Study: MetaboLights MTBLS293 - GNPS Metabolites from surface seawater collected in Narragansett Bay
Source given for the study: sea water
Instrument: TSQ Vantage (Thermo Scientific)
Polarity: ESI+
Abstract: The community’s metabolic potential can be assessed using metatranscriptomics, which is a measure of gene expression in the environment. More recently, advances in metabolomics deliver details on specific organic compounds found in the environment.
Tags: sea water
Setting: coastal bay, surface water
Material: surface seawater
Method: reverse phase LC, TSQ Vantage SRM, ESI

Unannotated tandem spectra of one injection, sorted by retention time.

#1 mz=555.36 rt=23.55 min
190.909: 64, 256.804: 106, 270.804: 131, 289.259: 999, 308.269: 299, 330.798: 119, 347.134: 48, 367.250: 16, 400.416: 48, 451.000: 13, 463.168: 160, 486.470: 128, 490.919: 138, 495.100: 81, 500.667: 54, 517.289: 89, 522.803: 99, 536.098: 198, 537.165: 373

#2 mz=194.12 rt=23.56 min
57.917: 336, 71.948: 30, 87.879: 26, 93.120: 12, 97.011: 31, 99.860: 18, 121.030: 18, 124.125: 16, 131.997: 52, 132.944: 16, 134.960: 999, 147.873: 37, 148.994: 68, 151.882: 31, 152.887: 929, 159.070: 116, 166.007: 738, 170.859: 50, 172.868: 54, 176.211: 168, 177.124: 188, 179.059: 83, 181.875: 146

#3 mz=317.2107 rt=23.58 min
107.020: 25, 131.030: 33, 134.898: 25, 137.137: 48, 140.827: 21, 144.906: 33, 149.147: 27, 154.921: 33, 159.205: 25, 169.066: 15, 170.911: 18, 173.124: 191, 177.134: 78, 185.008: 18, 187.072: 24, 195.096: 20, 198.089: 20, 205.158: 35, 215.117: 34, 225.241: 50, 227.249: 27, 229.034: 20, 230.980: 47, 235.049: 28, 237.203: 14, 241.191: 23, 253.138: 197, 253.728: 18, 259.122: 33, 262.255: 32, 262.881: 32, 271.193: 184, 281.013: 219, 285.146: 35, 299.085: 999, 302.068: 38

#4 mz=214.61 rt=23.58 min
82.952: 54, 88.921: 40, 108.848: 46, 117.044: 23, 121.041: 44, 122.899: 49, 130.018: 329, 135.006: 37, 142.997: 54, 145.118: 31, 154.872: 92, 158.079: 245, 160.028: 18, 163.033: 24, 165.000: 51, 168.124: 46, 169.055: 119, 172.083: 146, 172.942: 999, 173.972: 206, 181.078: 50, 184.004: 50, 186.109: 116, 187.088: 50, 194.193: 165, 196.041: 498, 197.095: 512, 198.163: 153, 200.151: 55, 202.785: 227, 205.115: 42

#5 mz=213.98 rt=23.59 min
69.007: 34, 82.966: 15, 85.035: 19, 87.987: 93, 94.044: 62, 97.119: 28, 106.944: 16, 115.058: 42, 118.879: 91, 120.113: 15, 129.060: 74, 130.097: 111, 139.116: 43, 152.974: 156, 156.045: 17, 157.192: 147, 158.043: 145, 167.147: 102, 170.147: 117, 171.134: 682, 172.117: 103, 172.854: 999, 178.868: 14, 182.069: 30, 185.151: 55, 186.089: 68, 195.028: 119, 196.086: 518, 197.210: 28

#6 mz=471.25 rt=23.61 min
158.024: 29, 191.236: 80, 194.865: 35, 217.920: 400, 243.123: 34, 284.167: 12, 286.193: 47, 294.195: 33, 303.780: 25, 305.667: 62, 312.153: 170, 321.362: 41, 330.215: 37, 335.366: 48, 344.216: 41, 357.336: 71, 359.250: 15, 365.330: 120, 373.882: 23, 385.195: 77, 386.723: 23, 389.462: 33, 412.094: 78, 413.155: 114, 415.833: 12, 424.443: 28, 425.057: 79, 429.414: 56, 430.102: 999, 431.154: 109, 434.755: 73, 447.057: 146, 452.540: 121, 453.228: 604, 453.913: 46, 455.889: 66

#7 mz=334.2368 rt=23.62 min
94.868: 26, 120.944: 17, 124.952: 22, 133.029: 49, 152.905: 83, 155.135: 80, 158.946: 36, 167.889: 25, 169.855: 84, 181.042: 22, 187.225: 22, 207.097: 50, 211.233: 83, 222.948: 34, 225.249: 37, 227.971: 89, 252.108: 21, 253.215: 98, 274.178: 95, 275.196: 52, 281.299: 355, 287.194: 33, 288.085: 147, 291.081: 29, 291.991: 133, 299.206: 547, 304.082: 50, 306.148: 50, 315.965: 15, 316.970: 999, 324.754: 55

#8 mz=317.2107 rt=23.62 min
118.045: 15, 130.037: 27, 131.060: 12, 133.141: 30, 134.074: 23, 156.134: 56, 160.165: 58, 164.178: 49, 168.028: 11, 174.118: 75, 209.889: 15, 213.261: 25, 224.116: 27, 229.192: 106, 234.228: 35, 244.279: 10, 252.789: 12, 254.305: 359, 259.297: 70, 259.999: 39, 264.206: 240, 271.925: 83, 273.013: 28, 276.133: 10, 276.839: 233, 282.176: 154, 286.192: 69, 300.196: 999

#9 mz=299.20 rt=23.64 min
96.950: 27, 105.068: 33, 117.055: 82, 118.868: 32, 133.136: 28, 135.141: 90, 148.911: 32, 155.036: 58, 159.180: 30, 165.114: 42, 169.126: 56, 171.137: 89, 173.018: 116, 178.998: 50, 183.155: 36, 185.042: 37, 187.132: 50, 205.122: 38, 207.177: 26, 211.164: 91, 213.145: 40, 223.112: 40, 224.994: 196, 229.144: 34, 239.102: 65, 243.285: 66, 253.109: 999, 255.320: 29, 256.130: 30, 257.083: 86, 263.275: 194, 271.169: 77, 281.290: 834, 282.101: 38, 282.917: 30, 287.300: 54

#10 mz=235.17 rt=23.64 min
101.073: 15, 105.031: 19, 123.063: 67, 129.070: 62, 137.032: 37, 145.164: 10, 161.111: 11, 174.971: 53, 177.165: 22, 179.061: 999, 184.959: 13, 188.864: 11, 190.138: 26, 191.152: 16, 192.014: 17, 192.879: 25, 194.037: 85, 207.139: 27, 217.064: 171, 218.059: 42, 219.180: 19

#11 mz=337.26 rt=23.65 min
136.949: 53, 158.036: 70, 179.152: 113, 195.059: 144, 200.037: 132, 211.111: 63, 216.218: 67, 216.997: 101, 221.195: 78, 251.115: 114, 255.238: 224, 267.867: 100, 273.339: 588, 275.116: 44, 279.100: 999, 280.264: 117, 292.329: 276, 295.783: 97, 301.281: 407, 304.274: 50, 306.263: 291, 309.129: 35, 310.134: 78, 319.088: 787, 320.083: 21, 322.331: 253

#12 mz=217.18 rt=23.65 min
72.964: 56, 80.874: 234, 90.951: 54, 104.888: 152, 126.996: 76, 129.073: 117, 129.833: 15, 134.990: 45, 136.040: 50, 142.955: 22, 144.833: 68, 146.051: 28, 148.903: 253, 155.068: 51, 157.042: 264, 171.127: 276, 173.167: 144, 174.130: 23, 174.808: 183, 175.995: 999, 181.171: 107, 185.098: 326, 189.165: 118, 189.785: 34, 199.004: 343, 200.202: 245, 201.981: 65

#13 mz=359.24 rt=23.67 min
162.127: 104, 187.957: 57, 192.165: 34, 199.854: 118, 203.228: 98, 215.033: 38, 222.137: 28, 226.956: 43, 242.292: 53, 247.006: 43, 251.301: 249, 252.288: 49, 254.078: 72, 259.006: 118, 265.309: 259, 272.236: 85, 276.733: 375, 278.293: 197, 283.209: 25, 299.138: 83, 300.341: 125, 313.084: 32, 314.070: 91, 315.231: 127, 317.111: 144, 318.001: 877, 319.013: 79, 320.832: 43, 323.227: 111, 328.196: 60, 331.040: 102, 334.831: 69, 340.360: 27, 341.299: 999, 342.252: 110, 344.426: 93

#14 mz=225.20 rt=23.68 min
82.931: 66, 92.111: 22, 95.121: 39, 100.000: 999, 104.987: 130, 120.116: 32, 121.081: 26, 123.096: 88, 129.163: 99, 134.174: 24, 135.086: 81, 137.094: 120, 140.948: 73, 142.999: 195, 146.038: 51, 149.057: 19, 151.029: 100, 152.868: 15, 165.190: 119, 166.191: 19, 167.075: 52, 169.146: 190, 175.217: 20, 178.124: 22, 179.038: 115, 180.040: 18, 181.165: 33, 182.958: 220, 184.024: 551, 189.034: 21, 194.871: 46, 197.046: 228, 198.045: 117, 207.194: 592, 211.172: 38, 212.860: 17

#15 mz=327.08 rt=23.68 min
151.168: 52, 152.006: 39, 153.182: 154, 171.080: 42, 175.051: 69, 184.063: 39, 190.969: 39, 193.012: 35, 197.068: 29, 202.252: 135, 213.233: 60, 215.084: 955, 216.006: 105, 225.062: 59, 227.150: 110, 228.116: 334, 229.151: 458, 233.130: 475, 233.990: 104, 249.188: 94, 251.068: 312, 258.749: 62, 263.320: 76, 269.056: 167, 270.117: 341, 270.701: 31, 276.739: 32, 284.034: 38, 286.069: 141, 291.095: 162, 292.140: 54, 294.174: 43, 297.163: 45, 301.295: 71, 309.091: 999, 310.053: 67

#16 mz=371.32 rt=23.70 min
111.108: 56, 128.929: 365, 144.988: 39, 146.943: 762, 216.872: 29, 220.229: 43, 222.914: 25, 228.985: 55, 231.980: 90, 241.287: 31, 244.267: 92, 248.945: 27, 251.127: 38, 254.956: 24, 259.097: 999, 263.925: 52, 272.108: 64, 273.322: 80, 279.143: 68, 283.053: 65, 288.953: 74, 299.065: 92, 308.106: 143, 308.993: 36, 311.139: 20, 312.281: 50, 312.799: 32, 314.124: 37, 326.116: 21, 327.289: 67, 329.052: 102, 337.367: 30, 340.277: 37, 341.346: 60, 352.360: 38, 353.399: 351

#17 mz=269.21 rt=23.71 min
80.914: 28, 106.919: 999, 123.075: 240, 132.918: 42, 134.943: 29, 137.103: 64, 147.150: 48, 149.093: 80, 155.078: 345, 160.923: 26, 170.956: 23, 177.141: 15, 178.996: 25, 181.198: 13, 205.128: 20, 209.190: 69, 211.193: 14, 211.963: 60, 213.119: 61, 214.064: 94, 215.036: 32, 219.162: 84, 219.867: 30, 223.062: 54, 226.781: 17, 227.282: 25, 228.184: 101, 233.114: 156, 237.212: 17, 241.233: 27, 251.038: 802, 255.119: 40

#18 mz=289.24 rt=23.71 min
105.068: 92, 126.856: 64, 144.902: 338, 147.155: 77, 149.030: 80, 153.167: 12, 159.041: 27, 166.164: 63, 168.194: 46, 170.839: 147, 186.863: 94, 189.114: 190, 200.884: 190, 202.876: 75, 217.118: 352, 220.928: 542, 229.284: 119, 233.163: 89, 243.005: 54, 245.005: 368, 245.953: 81, 247.221: 310, 262.088: 102, 271.088: 999, 272.070: 435, 280.202: 127

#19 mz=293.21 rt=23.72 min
120.977: 999, 146.154: 12, 149.043: 18, 166.903: 11, 173.185: 22, 177.193: 127, 181.051: 73, 195.233: 21, 205.117: 17, 211.074: 15, 213.218: 46, 214.128: 16, 219.056: 16, 220.095: 50, 235.154: 26, 237.246: 52, 239.237: 14, 243.264: 35, 251.087: 26, 257.059: 17, 261.234: 12, 265.204: 27, 266.230: 44, 275.096: 117, 283.787: 11, 284.780: 11

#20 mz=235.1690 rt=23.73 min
122.960: 25, 124.073: 14, 179.027: 381, 180.026: 999, 194.932: 13, 220.140: 12

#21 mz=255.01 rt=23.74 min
81.064: 39, 87.915: 999, 94.907: 19, 100.070: 18, 114.955: 15, 122.974: 37, 130.171: 190, 130.960: 25, 149.109: 28, 155.004: 24, 156.146: 34, 169.113: 21, 172.113: 59, 177.164: 34, 178.069: 17, 183.166: 13, 185.039: 39, 187.086: 19, 194.967: 68, 196.242: 16, 197.087: 57, 202.935: 22, 204.118: 14, 205.233: 39, 209.012: 46, 212.235: 44, 213.057: 156, 225.284: 21, 226.115: 122, 227.040: 12, 229.007: 24, 234.284: 62, 236.059: 134, 237.106: 262, 240.097: 59, 246.186: 19

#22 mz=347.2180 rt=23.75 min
110.864: 82, 118.076: 205, 147.956: 55, 148.951: 115, 156.085: 131, 171.032: 90, 182.152: 96, 195.085: 157, 200.027: 498, 201.071: 125, 214.196: 100, 219.117: 150, 237.036: 257, 239.217: 64, 241.112: 93, 250.275: 197, 252.307: 345, 253.074: 188, 261.073: 155, 263.077: 114, 264.129: 999, 265.052: 422, 272.992: 77, 279.006: 423, 287.149: 377, 289.118: 75, 300.942: 291, 305.974: 145, 311.111: 217, 318.085: 68, 319.217: 57, 323.225: 101, 328.116: 49, 329.144: 443, 330.295: 83, 332.260: 81

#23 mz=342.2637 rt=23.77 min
147.983: 156, 155.958: 71, 169.113: 69, 170.027: 48, 197.211: 59, 205.948: 206, 210.037: 60, 210.874: 92, 218.003: 116, 220.131: 41, 227.146: 105, 234.098: 75, 239.296: 57, 244.241: 196, 247.067: 79, 256.716: 203, 261.861: 82, 268.084: 133, 272.075: 130, 285.066: 265, 286.212: 507, 287.158: 190, 293.126: 842, 296.160: 256, 296.805: 45, 299.023: 116, 301.020: 224, 310.276: 43, 311.198: 51, 312.254: 80, 313.875: 195, 322.168: 171, 324.107: 999, 325.027: 409, 326.057: 96, 328.051: 344

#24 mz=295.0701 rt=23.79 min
138.931: 37, 185.091: 19, 216.958: 999, 218.005: 478, 218.988: 75, 277.052: 13

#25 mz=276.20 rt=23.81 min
139.921: 731, 158.964: 78, 161.133: 88, 169.863: 882, 175.130: 74, 175.970: 135, 178.068: 217, 190.117: 87, 202.203: 626, 207.035: 77, 208.087: 182, 209.002: 179, 215.130: 495, 216.000: 56, 220.209: 139, 229.865: 103, 231.790: 625, 233.839: 215, 236.147: 331, 248.009: 929, 256.167: 37, 258.034: 401, 259.101: 638, 261.059: 396, 264.217: 999

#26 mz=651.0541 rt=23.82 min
357.020: 999, 357.956: 14, 374.722: 145

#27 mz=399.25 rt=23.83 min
143.069: 19, 199.042: 244, 225.097: 14, 299.130: 999, 358.032: 24, 359.179: 22

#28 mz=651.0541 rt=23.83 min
217.213: 14, 356.411: 13, 357.061: 155, 357.980: 168, 359.032: 999, 359.922: 44, 376.791: 63, 377.319: 34, 554.647: 45, 595.284: 12, 635.476: 10

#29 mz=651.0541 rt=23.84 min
226.783: 14, 318.366: 11, 324.167: 21, 349.185: 14, 356.250: 20, 357.043: 999, 358.037: 533, 359.014: 151, 374.814: 18, 375.756: 95, 604.911: 12, 615.626: 17, 617.241: 14, 634.429: 17, 635.172: 13

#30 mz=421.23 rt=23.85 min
146.890: 241, 202.931: 72, 216.915: 13, 221.103: 77, 246.902: 16, 271.241: 19, 284.900: 11, 286.992: 11, 294.101: 23, 321.108: 999, 322.128: 24, 341.137: 10, 376.154: 10, 377.896: 20, 379.307: 14, 393.446: 37, 402.226: 47, 403.251: 30

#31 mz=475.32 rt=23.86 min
213.126: 71, 294.904: 102, 317.280: 62, 338.921: 75, 359.299: 49, 369.094: 99, 375.446: 114, 392.218: 190, 394.259: 125, 395.232: 294, 407.146: 115, 414.425: 583, 415.447: 175, 428.940: 162, 432.175: 486, 433.173: 69, 434.139: 124, 439.268: 409, 442.985: 100, 452.150: 184, 456.952: 337, 457.548: 999, 458.458: 354

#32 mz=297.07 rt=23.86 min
138.874: 22, 139.864: 29, 140.925: 10, 179.165: 17, 180.103: 15, 181.163: 16, 186.045: 11, 186.875: 31, 211.034: 13, 214.203: 23, 214.896: 25, 216.936: 530, 217.979: 999, 218.951: 776, 220.119: 41, 226.064: 11, 237.122: 17, 241.066: 56, 243.160: 15, 250.804: 33, 254.227: 16, 255.233: 17, 255.984: 14, 261.121: 28, 265.078: 18, 269.246: 18, 276.237: 15, 278.094: 43, 279.205: 176

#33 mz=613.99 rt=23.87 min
259.121: 25, 283.213: 11, 297.291: 47, 304.126: 64, 306.335: 20, 316.899: 74, 318.006: 87, 318.891: 999, 319.762: 237, 320.972: 73, 440.491: 52, 450.897: 29, 513.281: 49, 514.127: 11, 532.618: 63, 541.464: 17, 550.876: 19, 567.384: 14, 572.444: 14, 578.245: 62, 596.271: 41

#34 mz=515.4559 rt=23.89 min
217.205: 68, 233.251: 999, 266.326: 140, 283.259: 615, 331.357: 20, 348.359: 23, 364.149: 48, 365.030: 42, 378.842: 111, 397.051: 20, 405.326: 64, 410.167: 40, 415.155: 43, 430.833: 11, 443.123: 12, 446.888: 50, 453.518: 50, 458.379: 87, 472.029: 58, 473.387: 68, 483.366: 42, 498.285: 43

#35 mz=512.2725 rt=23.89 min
230.136: 31, 243.750: 18, 282.816: 109, 283.894: 40, 335.333: 13, 364.231: 151, 372.229: 173, 377.116: 197, 399.974: 135, 406.035: 33, 430.917: 20, 452.030: 47, 453.364: 96, 454.326: 103, 466.305: 151, 466.913: 999, 474.996: 55, 475.760: 119, 476.750: 14, 494.168: 88, 495.347: 206

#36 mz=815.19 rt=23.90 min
247.084: 865, 444.404: 926, 673.617: 263, 678.819: 999, 720.713: 709, 746.875: 416, 760.213: 375, 779.120: 318

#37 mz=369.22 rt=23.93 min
135.028: 17, 161.041: 42, 165.194: 23, 171.083: 33, 180.919: 25, 201.217: 28, 218.897: 86, 231.898: 45, 242.031: 29, 253.155: 23, 257.043: 15, 263.171: 38, 269.143: 25, 271.120: 26, 273.179: 50, 282.155: 19, 283.095: 66, 284.086: 24, 285.277: 15, 286.215: 13, 287.308: 26, 289.110: 16, 290.038: 16, 311.009: 31, 313.057: 52, 319.390: 26, 327.035: 999, 327.903: 76, 331.091: 40, 333.262: 32, 333.928: 32, 338.834: 16, 341.280: 15, 351.108: 285, 352.117: 71, 369.225: 117

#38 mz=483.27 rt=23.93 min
203.009: 218, 251.134: 215, 260.717: 83, 274.119: 299, 279.191: 93, 303.350: 190, 306.216: 231, 311.184: 231, 315.877: 384, 320.994: 237, 335.138: 81, 337.213: 55, 356.876: 106, 370.283: 139, 379.237: 174, 381.118: 179, 398.773: 409, 400.702: 138, 402.117: 119, 415.252: 135, 419.777: 87, 423.358: 113, 425.211: 59, 433.830: 184, 441.244: 374, 445.133: 464, 447.288: 127, 451.462: 91, 464.469: 397, 465.181: 999

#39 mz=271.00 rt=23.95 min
94.914: 15, 109.131: 15, 115.103: 13, 124.106: 15, 137.085: 18, 149.051: 12, 159.164: 13, 166.041: 17, 172.121: 11, 185.985: 13, 189.121: 19, 215.041: 20, 225.883: 999, 229.148: 11, 230.161: 15, 252.129: 65, 253.196: 118, 256.209: 15

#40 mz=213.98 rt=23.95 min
80.113: 13, 86.038: 37, 87.930: 213, 93.969: 61, 95.072: 63, 107.033: 17, 121.129: 48, 123.142: 43, 130.148: 94, 130.866: 19, 137.029: 24, 139.976: 14, 145.035: 15, 158.015: 114, 161.097: 34, 167.014: 38, 169.113: 14, 170.157: 215, 171.171: 999, 172.149: 162, 172.857: 548, 177.974: 14, 185.951: 25, 195.213: 220, 196.178: 389, 197.198: 21, 198.087: 24
